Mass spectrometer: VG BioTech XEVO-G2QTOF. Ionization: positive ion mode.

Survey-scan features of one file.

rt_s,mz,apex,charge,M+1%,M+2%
298,449.114,1.8e2,-,-,-
298,439.209,1.8e2,-,-,-
298,139.989,1.8e2,-,-,-
298,877.583,1.4e2,-,-,-
298,139.110,1.3e2,-,-,-
298,158.003,4.3e2,-,-,-
298,345.297,1.5e2,-,-,-
298,153.131,1.2e2,-,-,-
298,648.202,3.7e2,-,-,-
298,128.953,2.3e2,-,-,-
298,125.097,1.2e2,-,-,-
299,314.141,3.4e2,-,-,-
299,211.170,1.8e2,-,-,-
299,630.280,1.6e2,-,-,-
299,459.222,1.3e2,-,-,-
301,129.018,1.6e2,-,-,-
301,139.113,1.3e2,-,-,-
301,581.178,1.2e2,-,-,-
301,565.164,2.4e2,-,-,-
301,154.989,1.6e2,-,-,-
301,778.241,3.1e2,-,-,-
301,171.990,2.4e2,-,-,-
301,130.008,2.2e2,-,-,-
301,139.987,1.7e2,-,-,-
301,607.134,1.5e2,-,-,-
301,130.051,1.3e2,-,-,-
301,877.969,1.3e2,-,-,-
301,416.357,2.0e2,-,-,-
301,806.292,1.9e2,-,-,-
302,835.275,3.1e2,-,-,-
302,778.269,2.3e2,-,-,-
302,169.976,4.1e2,-,-,-
302,182.957,1.6e2,-,-,-
302,563.192,1.3e2,-,-,-
302,137.986,1.2e2,-,-,-
302,110.019,4.3e2,-,-,-
302,416.353,4.1e2,-,-,-
302,449.106,2.5e2,-,-,-
302,147.930,2.1e2,-,-,-
302,182.986,1.8e2,-,-,-
302,89.507,1.4e2,-,-,-
302,491.162,1.4e2,-,-,-
302,249.152,1.3e2,-,-,-
302,805.306,1.6e2,-,-,-
302,184.984,2.5e2,-,-,-
302,127.039,2.0e2,-,-,-
302,102.012,1.7e2,-,-,-
302,805.279,1.5e2,-,-,-
302,148.059,1.5e2,-,-,-
302,565.201,1.4e2,-,-,-
302,223.982,1.3e2,-,-,-
302,156.964,1.2e2,-,-,-
302,169.122,2.3e2,-,-,-
302,195.133,1.5e2,-,-,-
302,195.992,1.3e2,-,-,-
303,169.978,3.8e2,-,-,-
303,171.147,2.7e2,-,-,-
303,184.980,2.3e2,-,-,-
303,835.265,1.9e2,-,-,-
303,153.127,1.8e2,-,-,-
303,195.138,1.6e2,-,-,-
303,779.279,1.2e2,-,-,-
303,141.958,1.2e2,-,-,-
303,662.240,2.4e2,-,-,-
303,818.276,1.2e2,-,-,-
303,586.247,1.8e2,-,-,-
303,90.504,1.4e2,-,-,-
303,163.033,1.3e2,-,-,-
304,604.262,1.6e2,-,-,-
304,729.170,1.3e2,-,-,-
304,217.156,1.2e2,-,-,-
305,761.140,3.1e2,-,-,-
305,1151.334,2.0e2,-,-,-
305,171.149,1.9e2,-,-,-
305,463.172,1.6e2,-,-,-
305,547.223,1.3e2,-,-,-
305,762.130,1.3e2,-,-,-
306,547.193,4.1e2,1,34,-
306,726.379,3.4e2,-,-,-
306,1152.339,3.3e2,-,-,-
306,191.141,3.2e2,-,-,-
306,1250.307,2.6e2,-,-,-
306,139.108,1.7e2,-,-,-
306,765.112,1.6e2,-,-,-
306,635.218,3.6e2,-,-,-
306,749.290,2.7e2,-,-,-
306,764.121,1.5e2,-,-,-
310,511.179,3.6e2,-,-,-
310,254.155,3.1e2,-,-,-
310,449.107,2.4e2,-,-,-
310,155.106,2.4e2,-,-,-
310,595.184,1.8e2,-,-,-
310,650.164,1.4e2,-,-,-
311,539.205,2.1e2,-,-,-
311,581.187,1.7e2,-,-,-
311,128.954,1.6e2,-,-,-
311,153.124,1.2e2,-,-,-
312,566.195,2.5e2,-,-,-
312,598.232,1.7e2,-,-,-
312,154.991,1.2e2,-,-,-
